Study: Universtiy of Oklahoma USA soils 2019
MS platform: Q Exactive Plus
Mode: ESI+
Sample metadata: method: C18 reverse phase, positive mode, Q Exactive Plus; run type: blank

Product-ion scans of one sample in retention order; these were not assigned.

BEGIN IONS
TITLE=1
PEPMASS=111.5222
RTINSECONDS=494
88.0046 100
97.0098 58
89.0023 41
98.0075 22
70.0656 4
78.9994 4
79.9975 2
69.0452 2
70.0408 2
70.8875 2
73.0430 2
END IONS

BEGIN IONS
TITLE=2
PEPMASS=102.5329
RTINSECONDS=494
56.9655 100
79.0184 40
88.0237 19
70.0130 12
END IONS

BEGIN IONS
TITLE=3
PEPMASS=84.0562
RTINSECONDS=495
84.0559 100
56.0502 45
END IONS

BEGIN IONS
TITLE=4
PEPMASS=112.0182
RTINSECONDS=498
89.0023 100
98.0075 65
112.0180 30
88.0046 13
97.0099 4
79.9969 3
59.9308 3
101.0117 3
95.0240 2
70.0658 2
107.0125 2
84.0813 2
100.0124 2
END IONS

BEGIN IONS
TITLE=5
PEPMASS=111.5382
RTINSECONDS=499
88.0047 100
97.0099 56
89.0023 55
98.0075 35
100.0137 11
70.0657 5
57.9354 3
70.0290 2
78.9996 2
END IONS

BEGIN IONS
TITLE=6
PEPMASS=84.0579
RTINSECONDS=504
84.0560 100
56.0502 44
END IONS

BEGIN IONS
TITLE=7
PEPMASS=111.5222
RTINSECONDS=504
88.0046 100
97.0099 56
89.0023 42
98.0076 26
70.0657 8
100.0136 6
78.9993 6
57.9355 3
106.0152 3
71.9083 2
69.0457 2
56.9658 1
70.0405 1
END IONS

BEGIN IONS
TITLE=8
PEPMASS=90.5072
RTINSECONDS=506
72.0813 100
62.0622 5
69.0340 5
END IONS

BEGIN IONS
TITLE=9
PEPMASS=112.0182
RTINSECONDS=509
89.0024 100
98.0076 57
112.0182 32
88.0046 8
79.9969 6
97.0098 2
101.0117 2
107.0126 2
59.9310 2
84.0814 2
70.0656 2
100.0122 2
56.0502 2
95.0247 1
58.0065 1
END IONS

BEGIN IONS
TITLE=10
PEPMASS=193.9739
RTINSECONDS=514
135.0440 100
58.0658 26
107.0493 18
176.0698 2
END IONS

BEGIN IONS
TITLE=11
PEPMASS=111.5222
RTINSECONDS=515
88.0046 100
97.0098 66
89.0024 46
98.0076 23
70.0657 10
57.9354 4
78.9995 4
70.0407 2
100.0138 2
106.0148 2
98.9613 2
109.0189 1
70.0292 1
79.9974 1
69.0455 1
END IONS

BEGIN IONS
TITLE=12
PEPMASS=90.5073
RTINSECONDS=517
72.0813 100
71.8636 8
65.0392 7
75.3081 5
84.2377 5
END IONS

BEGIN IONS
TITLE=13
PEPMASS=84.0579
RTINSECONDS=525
84.0560 100
56.0502 34
57.0536 13
67.0918 3
68.9589 2
END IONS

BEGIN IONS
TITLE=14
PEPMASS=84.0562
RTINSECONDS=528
84.0560 100
56.0502 33
57.0536 6
62.0557 3
END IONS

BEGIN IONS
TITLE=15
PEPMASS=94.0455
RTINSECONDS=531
71.0297 100
94.0454 31
80.0347 8
END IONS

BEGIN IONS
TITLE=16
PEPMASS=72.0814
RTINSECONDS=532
72.0813 100
55.0549 36
57.0581 11
57.9099 1
END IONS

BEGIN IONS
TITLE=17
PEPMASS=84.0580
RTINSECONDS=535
84.0560 100
56.0502 36
57.0536 34
55.9416 3
75.0066 3
77.9699 2
END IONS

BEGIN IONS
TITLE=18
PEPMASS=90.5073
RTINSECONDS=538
72.0814 100
53.9641 6
END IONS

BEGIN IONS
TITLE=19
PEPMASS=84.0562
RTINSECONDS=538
84.0561 100
56.0502 36
57.0535 31
END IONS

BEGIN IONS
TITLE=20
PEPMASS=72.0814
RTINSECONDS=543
72.0813 100
55.0549 34
57.0580 10
55.0186 3
57.5654 1
END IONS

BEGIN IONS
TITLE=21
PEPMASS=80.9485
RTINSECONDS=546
54.0346 100
80.9483 11
79.0548 3
72.8744 2
END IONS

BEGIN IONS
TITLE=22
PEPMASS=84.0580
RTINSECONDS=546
84.0561 100
57.0536 56
56.0502 50
END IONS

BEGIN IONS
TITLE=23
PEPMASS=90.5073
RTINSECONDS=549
72.0814 100
70.1740 41
56.1543 6
END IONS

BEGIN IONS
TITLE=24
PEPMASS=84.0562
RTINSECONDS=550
84.0561 100
57.0536 54
56.0502 52
67.0550 3
73.9189 2
END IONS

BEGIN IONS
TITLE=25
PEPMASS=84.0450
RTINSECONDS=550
84.0449 100
57.0535 62
56.0502 48
61.9473 1
END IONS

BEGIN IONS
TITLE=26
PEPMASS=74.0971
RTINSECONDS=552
74.0970 100
56.0502 14
57.0706 2
57.0343 2
END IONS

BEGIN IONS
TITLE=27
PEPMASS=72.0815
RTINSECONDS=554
72.0813 100
55.0550 34
57.0580 11
55.0185 1
54.0348 1
END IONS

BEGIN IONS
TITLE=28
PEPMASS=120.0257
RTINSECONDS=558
102.0915 100
93.0450 20
92.0497 13
58.0659 12
END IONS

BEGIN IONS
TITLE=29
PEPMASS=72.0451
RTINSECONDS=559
55.0550 100
72.0450 66
57.0579 30
55.0185 11
56.0503 4
54.0345 3
70.0657 2
53.0392 2
END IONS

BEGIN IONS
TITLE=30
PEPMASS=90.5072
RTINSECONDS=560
72.0813 100
72.0451 5
END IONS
